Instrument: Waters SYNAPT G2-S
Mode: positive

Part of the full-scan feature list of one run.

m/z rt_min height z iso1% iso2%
236.171 8.20 4.8e2 - - -
994.503 8.23 6.7e2 - - -
625.327 8.26 1.1e3 - - -
759.239 8.26 4.2e2 - - -
256.968 8.26 3.9e2 - - -
367.212 8.30 1.3e3 - - -
124.026 8.34 5.9e2 - - -
184.172 8.46 4.9e2 - - -
236.171 8.54 9.3e2 - - -
759.238 8.54 5.3e2 - - -
140.004 8.60 6.7e2 - - -
431.282 8.71 6.1e2 - - -
461.638 8.88 9.4e2 - - -
922.266 8.88 9.4e2 - - -
384.570 8.88 8.7e2 - - -
140.005 8.88 6.4e2 - - -
280.100 8.93 8.9e2 - - -
924.937 8.93 7.6e2 - - -
124.026 8.94 6.3e2 - - -
899.127 8.94 5.9e2 - - -
337.250 8.99 1.4e3 - - -
212.204 9.01 1.7e3 - - -
759.239 9.01 5.5e2 - - -
315.268 9.01 6.4e2 - - -
399.222 9.04 8.6e2 - - -
140.004 9.10 6.1e2 - - -
395.246 9.13 1.1e3 - - -
759.237 9.16 1.7e3 - - -
383.228 9.26 7.0e2 - - -
609.332 9.36 1.1e3 - - -
337.250 9.39 6.2e2 - - -
383.228 9.41 6.4e2 - - -
950.302 9.56 3.3e3 1 34 16
384.569 9.56 1.2e3 2 34 -
136.064 9.57 3.9e2 - - -
475.654 9.58 2.6e3 2 45 -
951.297 9.60 1.2e3 - - -
401.237 9.69 4.2e2 - - -
367.261 9.70 1.8e3 - - -
385.242 9.70 9.6e2 - - -
836.555 9.70 5.9e2 - - -
345.279 9.70 2.4e3 1 20 -
226.220 9.70 1.2e3 - - -
171.152 9.77 3.9e2 - - -
381.256 9.84 7.9e3 1 21 -
707.570 9.84 2.1e3 - - -
343.235 9.84 3.8e2 - - -
240.236 9.87 3.3e4 1 14 -
365.282 9.87 1.9e4 1 22 -
343.300 9.87 1.0e4 1 23 -
301.289 9.94 6.6e3 1 21 -
261.129 9.99 4.7e2 - - -
171.151 10.02 4.3e2 - - -
858.540 10.15 5.7e2 - - -
124.026 10.15 4.2e2 - - -
194.121 10.24 4.0e2 - - -
489.670 10.26 2.4e3 2 41 -
978.330 10.26 1.8e3 1 40 -
978.336 10.29 1.4e3 1 51 41
383.256 10.29 5.8e2 - - -
837.567 10.33 5.7e2 - - -
140.004 10.33 4.2e2 - - -
285.294 10.36 6.9e2 - - -
230.251 10.41 8.5e2 - - -
502.679 10.45 2.2e3 - - -
1004.348 10.45 2.0e3 - - -
836.565 10.49 6.9e2 - - -
518.203 10.52 4.6e2 - - -
602.526 10.56 5.4e2 - - -
978.331 10.62 1.1e3 - - -
194.120 10.62 4.6e2 - - -
1054.364 10.63 2.5e3 1 38 23
527.686 10.63 2.1e3 2 50 -
541.278 10.64 1.0e3 - - -
383.274 10.64 7.0e2 - - -
373.312 10.64 3.8e2 - - -
311.131 10.66 5.7e2 - - -
395.296 10.66 4.7e2 - - -
385.244 10.66 3.8e2 - - -
508.009 10.67 8.8e2 - - -
136.064 10.67 6.2e2 - - -
383.227 10.67 4.1e2 - - -
1030.364 10.68 3.7e3 1 36 17
768.132 10.68 2.4e3 1 31 -
534.659 10.68 4.8e2 - - -
1052.348 10.68 3.8e2 - - -
515.687 10.71 3.0e3 2 53 -
428.043 10.71 1.9e3 - - -
385.071 10.71 7.4e2 - - -
268.267 10.73 9.6e3 1 20 -
393.314 10.73 5.9e3 1 28 -
228.271 10.73 6.6e2 - - -
371.332 10.76 5.3e3 1 21 -
409.288 10.76 3.3e3 1 32 7
652.553 10.76 8.3e2 - - -
329.321 10.88 2.4e3 - - -
288.257 10.90 4.9e2 - - -
625.525 10.95 6.2e2 - - -
366.285 10.95 3.8e2 - - -
149.063 10.98 7.6e2 - - -
337.112 10.98 6.1e2 - - -
301.289 10.98 4.8e2 - - -
541.284 11.01 4.3e2 - - -
244.231 11.06 6.2e2 - - -
261.130 11.06 6.0e2 - - -
1031.377 11.06 5.7e2 - - -
281.251 11.06 4.9e2 - - -
1054.374 11.06 4.2e2 - - -
503.685 11.09 3.4e3 2 40 -
1006.364 11.09 3.2e3 1 38 -
384.569 11.09 2.0e3 2 32 -
508.010 11.09 6.7e2 - - -
429.046 11.09 4.1e2 - - -
229.089 11.12 4.4e3 1 17 -
517.705 11.12 5.2e2 - - -
503.185 11.12 4.8e2 - - -
279.236 11.16 5.6e2 - - -
1029.349 11.16 4.5e2 - - -
1005.351 11.16 4.2e2 - - -
365.284 11.19 1.1e3 - - -
329.255 11.19 1.0e3 - - -
577.523 11.28 9.8e2 - - -
566.738 11.28 3.9e2 - - -
603.535 11.31 6.1e2 - - -
1031.378 11.31 3.7e2 - - -
111.094 11.37 4.1e2 - - -
337.106 11.41 5.6e2 - - -
566.743 11.41 4.0e2 - - -
297.244 11.46 7.3e2 - - -
911.581 11.46 4.8e2 - - -
415.160 11.46 3.8e2 - - -
629.544 11.49 4.7e2 - - -
279.235 11.52 7.0e2 1 30 -
258.284 11.55 6.5e2 - - -
151.041 11.55 6.4e2 - - -
569.306 11.55 6.3e2 - - -
385.073 11.55 6.2e2 - - -
327.082 11.55 5.5e2 - - -
411.310 11.55 5.5e2 - - -
445.230 11.55 5.1e2 - - -
175.135 11.55 3.8e2 - - -
587.512 11.59 4.2e2 - - -
626.529 11.62 7.8e2 - - -
421.228 11.62 5.6e2 - - -
529.669 11.62 4.5e2 - - -
1020.381 11.67 4.5e3 1 48 14
479.282 11.67 1.5e3 1 19 -
459.184 11.67 1.4e3 1 20 -
341.270 11.67 8.7e2 - - -
518.205 11.67 4.2e2 - - -
443.209 11.71 6.5e2 - - -
319.286 11.71 6.3e2 - - -
301.290 11.71 3.9e2 - - -
510.693 11.74 4.4e3 2 57 -
363.315 11.74 2.7e3 1 29 -
385.298 11.74 1.7e3 1 22 -
503.212 11.74 1.2e3 - - -
319.289 11.74 6.5e2 - - -
421.344 11.74 6.1e2 - - -
569.312 11.74 4.6e2 - - -
98.986 11.74 3.8e2 - - -
523.308 11.77 2.0e3 - - -
151.099 11.77 6.5e2 - - -
399.363 11.77 6.1e2 - - -
385.069 11.77 5.1e2 - - -
603.547 11.77 5.0e2 - - -
880.514 11.77 4.2e2 - - -
296.298 11.80 8.8e2 - - -
595.325 11.80 7.9e2 - - -
487.236 11.80 7.4e2 - - -
909.568 11.80 4.7e2 - - -
513.378 11.80 4.5e2 - - -
551.298 11.80 4.3e2 - - -
429.324 11.84 1.6e3 1 28 -
407.342 11.84 1.4e3 1 35 -
567.335 11.84 1.3e3 1 54 -
424.368 11.84 8.6e2 - - -
547.240 11.84 5.8e2 - - -
531.264 11.84 5.3e2 - - -
604.541 11.84 4.8e2 - - -
445.297 11.84 4.4e2 - - -
646.801 11.84 4.2e2 2 57 -
936.578 11.89 9.8e2 1 61 -
611.366 11.89 7.4e2 - - -
892.551 11.92 1.6e3 1 46 21
468.395 11.92 1.4e3 - - -
933.553 11.92 9.5e2 - - -
645.343 11.92 6.5e2 1 30 -
503.688 11.92 6.0e2 - - -
524.316 11.92 5.0e2 - - -
365.139 11.92 4.6e2 - - -
512.422 11.96 1.8e3 1 26 -
848.527 11.96 1.4e3 1 48 -
804.500 11.96 1.1e3 1 61 -
556.448 11.96 9.8e2 - - -
473.350 11.96 9.6e2 - - -
451.368 11.96 7.2e2 - - -
557.454 11.96 5.9e2 - - -
517.379 11.96 5.8e2 - - -
325.216 11.96 4.6e2 - - -
